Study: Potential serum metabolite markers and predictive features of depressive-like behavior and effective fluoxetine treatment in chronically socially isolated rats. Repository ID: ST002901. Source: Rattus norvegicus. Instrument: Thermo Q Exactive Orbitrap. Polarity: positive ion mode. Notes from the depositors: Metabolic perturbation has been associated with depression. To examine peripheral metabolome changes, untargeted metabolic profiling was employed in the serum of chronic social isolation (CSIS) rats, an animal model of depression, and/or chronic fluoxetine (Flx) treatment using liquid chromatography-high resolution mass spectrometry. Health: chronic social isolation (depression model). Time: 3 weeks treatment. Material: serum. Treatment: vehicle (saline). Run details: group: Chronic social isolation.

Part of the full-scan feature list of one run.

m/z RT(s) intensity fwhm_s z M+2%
169.9770 849 1.9e5 13 - -
153.0107 849 1.9e5 13 - -
141.9831 849 1.7e5 13 - -
226.0117 849 1.7e5 13 - -
137.9873 849 1.6e5 16 - -
155.9736 849 1.3e5 10 - -
186.9806 849 1.2e5 23 - -
195.0051 849 1.2e5 13 - -
200.9961 849 1.1e5 26 - -
152.9946 849 1.1e5 20 - -
103.9550 849 1.0e5 13 - -
83.0696 849 8.7e4 36 - -
147.1125 849 4.6e4 26 - -
105.9532 849 4.0e4 16 - -
167.9983 849 3.1e4 46 - -
133.0316 849 3.1e4 138 - -
150.0548 849 2.9e4 195 - -
545.3417 849 2.4e4 112 - -
248.1388 852 1.1e5 10 - -
226.1546 852 3.4e4 23 - -
230.2475 852 2.2e4 30 - -
161.1282 856 1.2e5 16 - -
254.1494 856 7.6e4 13 - -
80.9478 856 5.1e4 102 - -
135.0026 859 1.1e5 73 - -
240.0497 859 7.3e4 10 - -
107.9666 859 3.3e4 63 - -
239.1384 859 3.3e4 13 - -
241.0287 859 2.2e4 33 - -
839.4778 862 6.8e4 13 - -
86.0234 862 2.7e4 132 - -
82.9448 862 2.0e4 13 - -
154.0972 862 2.0e4 30 - -
229.1291 865 1.1e6 17 1 -
251.1108 865 1.2e5 17 - -
273.0927 865 5.6e4 13 - -
133.1333 869 3.6e5 17 - -
296.1268 869 1.1e5 13 - -
245.1854 872 1.3e6 13 1 -
130.1588 872 5.8e5 20 - -
74.0600 872 4.4e5 23 - -
187.1438 872 2.3e5 17 - -
142.1224 872 5.7e4 168 - -
189.0729 872 5.2e4 63 - -
227.1748 872 4.7e4 17 - -
157.0605 872 4.7e4 106 - -
136.0480 872 2.6e4 109 - -
101.0725 872 1.9e4 59 - -
277.2002 872 1.8e4 46 - -
197.0005 875 1.1e6 20 - -
154.9899 875 6.9e5 26 - -
138.9950 875 5.8e5 20 - -
224.0112 875 5.0e5 13 - -
110.0198 875 3.5e5 13 - -
180.0215 875 2.3e5 20 - -
139.9876 875 2.1e5 26 - -
184.9852 875 1.8e5 23 - -
180.9895 875 1.7e5 26 - -
141.9578 875 1.5e5 13 - -
223.9879 875 1.3e5 105 - -
199.0009 875 1.2e5 20 - -
169.9769 875 9.8e4 27 - -
226.0116 875 9.1e4 13 - -
153.0106 875 8.8e4 13 - -
186.9806 875 8.6e4 13 - -
141.9831 875 7.3e4 13 - -
200.9961 875 6.2e4 20 - -
195.0051 875 5.1e4 30 - -
238.0267 875 4.3e4 26 - -
195.9931 875 4.1e4 40 - -
354.9308 875 3.9e4 27 - -
213.9825 875 3.2e4 76 - -
136.9998 875 3.1e4 17 - -
296.9645 875 3.1e4 66 - -
97.9683 875 2.8e4 20 - -
413.2648 875 2.7e4 102 - -
83.0443 875 2.3e4 30 - -
105.9532 875 2.1e4 17 - -
406.3281 875 2.0e4 102 - -
520.5070 875 1.8e4 115 - -
79.0290 879 2.7e5 526 - -
162.0758 879 2.3e5 17 - -
209.1279 879 4.0e4 30 - -
201.0730 879 1.8e4 73 - -
123.0401 882 6.4e5 20 - -
180.0863 882 3.8e5 13 - -
172.1078 882 1.1e5 13 - -
193.0622 882 7.7e4 63 - -
183.0612 882 2.1e4 46 - -
104.1068 885 9.4e5 46 - -
220.1051 885 4.4e5 13 - -
199.1186 885 2.8e5 13 - -
144.0653 885 8.7e4 238 - -
250.1770 885 5.3e4 112 - -
759.5691 885 3.1e4 138 - -
214.2525 885 2.2e4 119 - -
211.0672 885 1.8e4 46 - -
122.0711 885 1.8e4 59 - -
198.1233 889 9.5e5 13 - -
84.0806 889 7.5e5 43 - -
